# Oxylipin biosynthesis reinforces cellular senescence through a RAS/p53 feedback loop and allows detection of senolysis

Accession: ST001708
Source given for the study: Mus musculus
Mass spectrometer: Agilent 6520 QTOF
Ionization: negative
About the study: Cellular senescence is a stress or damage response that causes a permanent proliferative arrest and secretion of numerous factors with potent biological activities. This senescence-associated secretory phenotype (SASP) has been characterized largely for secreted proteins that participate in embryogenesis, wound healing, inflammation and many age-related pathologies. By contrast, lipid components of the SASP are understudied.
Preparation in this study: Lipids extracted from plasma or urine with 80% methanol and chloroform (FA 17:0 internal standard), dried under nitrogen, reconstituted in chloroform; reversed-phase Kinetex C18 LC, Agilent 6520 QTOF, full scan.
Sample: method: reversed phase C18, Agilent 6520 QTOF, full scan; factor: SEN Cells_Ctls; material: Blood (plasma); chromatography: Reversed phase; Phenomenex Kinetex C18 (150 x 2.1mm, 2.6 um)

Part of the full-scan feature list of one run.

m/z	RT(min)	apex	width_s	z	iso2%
1023.221	28.36	2.8e3	37	-	-
825.588	28.40	7.1e3	89	-	-
687.542	28.41	4.8e3	57	-	-
700.531	28.43	8.4e3	114	-	-
775.562	28.45	6.2e3	12	-	-
767.544	28.45	5.8e3	115	-	-
835.543	28.45	3.1e3	41	-	-
641.558	28.45	2.9e3	15	-	-
762.573	28.45	2.8e3	53	-	-
742.539	28.48	6.8e3	127	-	-
771.572	28.51	9.1e3	102	-	-
752.552	28.51	4.0e3	105	-	-
836.546	28.51	2.8e3	39	-	-
774.545	28.55	1.2e4	85	-	-
820.594	28.55	5.5e3	78	-	-
834.531	28.55	4.2e3	49	-	-
771.519	28.55	3.0e3	42	-	-
751.548	28.58	1.2e4	101	-	-
772.570	28.58	2.8e3	39	-	-
824.580	28.60	1.2e4	58	-	-
793.575	28.60	3.5e3	80	-	-
750.544	28.63	2.6e4	96	-	-
770.569	28.63	1.8e4	107	-	-
479.444	28.63	2.8e3	6	-	-
327.234	28.63	2.7e3	23	-	-
844.606	28.65	2.5e4	94	-	-
792.563	28.65	6.3e3	114	-	-
791.581	28.65	2.4e3	11	-	-
795.573	28.68	2.5e3	72	-	-
775.549	28.70	6.4e3	87	-	-
582.509	28.70	3.2e3	87	-	-
141.048	28.78	2.7e3	12	-	-
773.632	28.80	9.3e3	57	-	-
863.596	28.80	2.6e3	8	-	-
169.086	28.82	2.5e3	55	-	-
149.010	28.83	2.7e3	152	-	-
1033.988	28.85	2.4e5	10	1	-
737.528	28.85	3.1e3	29	-	-
793.565	28.88	2.8e3	44	-	-
598.540	28.90	4.6e3	127	-	-
826.591	28.90	3.0e3	33	1	-
869.611	28.90	2.6e3	48	-	-
935.582	28.90	2.6e3	39	1	-
268.954	28.92	3.0e3	136	-	-
700.541	28.93	8.3e3	126	1	-
141.090	28.93	2.9e3	51	-	-
759.577	28.95	2.4e3	9	-	-
585.327	28.95	2.4e3	9	-	-
229.174	28.95	2.4e3	20	-	-
699.559	28.98	8.0e3	252	-	-
718.537	28.98	3.7e3	96	-	-
821.541	29.00	5.3e3	24	1	-
538.519	29.02	4.2e3	102	-	-
862.562	29.02	3.0e3	61	-	-
772.575	29.04	2.7e3	18	-	-
721.359	29.05	5.9e3	248	-	-
1035.991	29.07	9.6e3	12	-	-
713.498	29.07	2.6e3	48	-	-
662.477	29.09	5.7e3	41	-	-
698.556	29.09	5.4e3	27	-	-
747.619	29.10	4.5e3	142	-	-
791.566	29.10	3.0e3	45	-	-
663.486	29.14	3.2e3	31	-	-
311.295	29.15	4.1e4	41	1	-
774.626	29.15	7.1e3	36	1	-
907.548	29.15	3.4e3	15	-	-
712.493	29.17	5.4e3	33	-	-
736.518	29.20	8.9e3	33	-	-
337.310	29.20	6.2e3	43	-	-
758.579	29.20	4.8e3	30	-	-
777.566	29.22	4.9e3	104	-	-
787.533	29.22	3.8e3	52	-	-
141.050	29.24	2.9e3	46	-	-
786.527	29.30	7.1e3	64	-	-
738.346	29.30	3.6e3	379	-	-
767.387	29.30	2.5e3	76	-	-
867.601	29.30	2.4e3	24	-	-
303.233	29.34	5.2e3	91	-	-
362.941	29.35	4.0e3	188	-	-
866.594	29.35	3.3e3	73	-	-
229.173	29.35	3.0e3	15	-	-
726.542	29.37	2.6e3	157	-	-
776.558	29.39	8.9e3	107	-	-
710.314	29.41	2.2e4	258	-	-
748.531	29.41	5.1e3	148	-	-
737.525	29.41	4.3e3	40	-	-
863.601	29.41	2.5e3	24	-	-
768.553	29.44	4.9e3	167	-	-
773.634	29.46	1.1e4	28	-	-
386.342	29.46	2.7e3	51	-	-
793.573	29.46	2.5e3	15	-	-
749.540	29.49	2.9e3	67	-	-
1033.988	29.51	2.4e5	7	1	-
850.595	29.51	7.9e3	52	-	-
744.614	29.54	5.4e4	127	-	-
720.355	29.56	1.4e4	242	-	-
1035.992	29.56	9.8e3	7	-	-
720.497	29.56	5.5e3	57	-	-
851.601	29.56	4.7e3	19	-	-
495.266	29.59	3.2e3	172	-	-
185.191	29.61	5.0e3	41	-	-
505.367	29.61	2.9e3	48	-	-
793.585	29.61	2.7e3	14	-	-
737.535	29.61	2.6e3	26	-	-
577.518	29.62	3.1e3	27	1	-
774.605	29.66	7.3e3	18	-	-
363.326	29.66	4.0e3	44	1	-
721.506	29.66	3.7e3	59	-	-
199.168	29.66	3.0e3	29	-	-
712.318	29.66	3.0e3	209	-	-
183.174	29.67	7.3e3	282	-	-
711.319	29.71	8.4e3	255	-	-
812.544	29.71	5.7e3	42	-	-
747.608	29.71	4.1e3	7	-	-
825.602	29.71	3.1e3	9	1	-
257.169	29.71	2.5e3	14	-	-
550.520	29.74	2.6e3	100	-	-
564.344	29.76	8.6e3	88	-	-
775.612	29.76	4.1e3	15	-	-
199.164	29.76	2.5e3	12	-	-
763.525	29.78	8.4e3	45	-	-
813.547	29.78	3.0e3	33	-	-
907.544	29.81	3.3e3	18	-	-
229.178	29.81	2.5e3	7	-	-
842.590	29.83	3.6e3	91	-	-
703.595	29.86	6.3e3	12	-	-
817.573	29.86	2.7e3	12	-	-
762.514	29.88	1.2e4	58	-	-
887.556	29.88	7.2e3	28	-	-
885.549	29.89	3.9e4	27	-	-
846.645	29.91	3.3e3	20	-	-
886.552	29.96	2.2e4	27	-	-
851.605	29.96	3.6e3	24	-	-
762.523	30.01	1.8e4	53	-	-
845.623	30.01	6.1e3	32	-	-
888.564	30.01	2.9e3	37	-	-
165.041	30.01	2.8e3	173	-	-
825.593	30.01	2.8e3	24	-	-
213.145	30.01	2.7e3	22	-	-
257.169	30.01	2.4e3	9	-	-
747.624	30.06	4.4e3	15	-	-
239.061	30.06	3.8e3	233	-	-
199.168	30.06	2.8e3	23	-	-
791.555	30.06	2.5e3	33	-	-
745.618	30.08	3.4e4	262	-	-
565.344	30.08	4.4e3	100	1	-
493.263	30.10	1.4e4	9	-	-
907.543	30.11	3.4e3	18	-	-
169.086	30.13	2.6e3	37	-	-
777.564	30.15	2.8e3	48	-	-
792.564	30.16	3.2e3	47	-	-
846.635	30.16	2.9e3	9	-	-
591.531	30.16	2.6e3	26	1	-
563.341	30.21	1.8e4	145	-	-
774.609	30.21	7.7e3	42	-	-
1051.253	30.21	2.9e3	41	-	-
473.384	30.26	1.1e4	58	-	-
843.591	30.26	2.7e3	82	-	-
851.477	30.26	2.6e3	36	-	-
839.567	30.28	4.4e3	58	-	-
327.235	30.30	3.4e3	25	-	-
431.338	30.30	2.9e3	222	-	-
788.535	30.31	1.9e4	87	-	-
790.549	30.31	6.2e3	147	1	-
491.356	30.31	2.8e3	52	-	-
127.072	30.33	2.9e3	79	-	-
155.070	30.35	2.4e3	90	-	-
789.539	30.37	1.0e4	79	-	-
474.388	30.37	3.5e3	58	-	-
199.164	30.37	2.7e3	16	-	-
610.537	30.37	2.6e3	158	-	-
836.541	30.38	2.5e3	47	-	-
159.083	30.40	6.3e3	125	-	-
704.525	30.40	3.8e3	97	-	-
110.986	30.40	2.4e3	41	-	-
838.560	30.42	7.2e3	67	-	-
845.628	30.42	5.7e3	22	-	-
664.308	30.42	4.3e3	99	1	-
585.329	30.42	4.1e3	36	-	-
641.562	30.42	3.9e3	12	-	-
764.540	30.42	3.3e3	21	-	-
494.265	30.43	6.0e3	213	-	-
141.050	30.45	3.0e3	63	-	-
834.529	30.47	9.9e3	33	1	-
778.566	30.47	5.4e3	179	-	-
752.328	30.47	3.2e3	73	-	-
851.610	30.47	2.4e3	15	-	-
327.231	30.48	2.5e3	6	-	-
747.518	30.50	3.9e3	32	-	-
773.633	30.52	1.1e4	36	-	-
805.585	30.52	4.6e3	63	-	-
747.625	30.52	4.3e3	24	-	-
791.555	30.52	2.8e3	20	-	-
689.518	30.53	4.8e3	9	-	-
846.641	30.53	2.7e3	14	-	-
805.593	30.55	2.5e3	15	-	-
748.534	30.57	3.0e3	34	-	-
767.387	30.57	2.8e3	155	-	-
384.935	30.57	2.8e3	6	-	-
199.169	30.57	2.8e3	16	-	-
